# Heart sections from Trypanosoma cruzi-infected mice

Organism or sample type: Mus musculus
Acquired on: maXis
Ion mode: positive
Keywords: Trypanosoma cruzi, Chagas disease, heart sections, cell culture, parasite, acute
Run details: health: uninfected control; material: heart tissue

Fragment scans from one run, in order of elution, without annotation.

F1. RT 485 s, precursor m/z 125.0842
strong (>30%): 83.062 125.081
medium (5-30%): 81.057 105.043 107.061 109.099

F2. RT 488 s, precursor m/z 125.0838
strong (>30%): 83.060 125.083
medium (5-30%): 84.040

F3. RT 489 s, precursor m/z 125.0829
strong (>30%): 83.061
medium (5-30%): 84.052 84.065 123.089

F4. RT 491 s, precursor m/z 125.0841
strong (>30%): 83.061 125.084
medium (5-30%): 84.044 84.065 107.058

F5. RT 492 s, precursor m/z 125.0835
strong (>30%): 83.058 84.055 84.079
medium (5-30%): 98.050 107.059

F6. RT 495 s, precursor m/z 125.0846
strong (>30%): 84.055 125.083
medium (5-30%): 83.059 96.066 106.047

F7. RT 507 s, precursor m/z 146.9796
strong (>30%): 123.965
medium (5-30%): 92.030 107.058 117.068 120.078 130.056 133.957
weak (<5%): 120.125

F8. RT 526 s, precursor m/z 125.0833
strong (>30%): 83.057 84.033 84.945 101.947 106.065 107.055 115.968 125.080

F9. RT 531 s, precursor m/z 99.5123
strong (>30%): 88.008 95.009 96.924 97.013
medium (5-30%): 92.950

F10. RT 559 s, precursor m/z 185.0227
strong (>30%): 84.958 102.969 116.970 132.976 137.971
medium (5-30%): 75.946 95.953 96.086 96.934 97.973 98.987 105.068 113.965 117.983 118.942 126.063 127.004 127.929 143.998 146.994 148.961 163.020

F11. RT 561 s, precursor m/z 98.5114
strong (>30%): 87.004 96.009
medium (5-30%): 74.997 80.939 84.002 88.005 90.951 93.007 97.008

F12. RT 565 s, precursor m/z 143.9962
strong (>30%): 84.959 102.968 116.973 121.959
medium (5-30%): 74.977 90.946 92.948 95.006 99.045 110.976 112.116 118.957 119.952 120.982 135.990
weak (<5%): 85.021 136.066

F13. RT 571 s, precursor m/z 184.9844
strong (>30%): 113.963 116.971
medium (5-30%): 84.960 86.954 90.947 97.968 101.949 102.967 114.960 115.980 117.974 118.966 121.063 122.915 131.972 132.973 135.993 136.954 136.975 144.924 149.986 150.968

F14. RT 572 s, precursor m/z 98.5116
strong (>30%): 84.500 86.504 87.003 93.506 96.008 96.515
medium (5-30%): 96.190
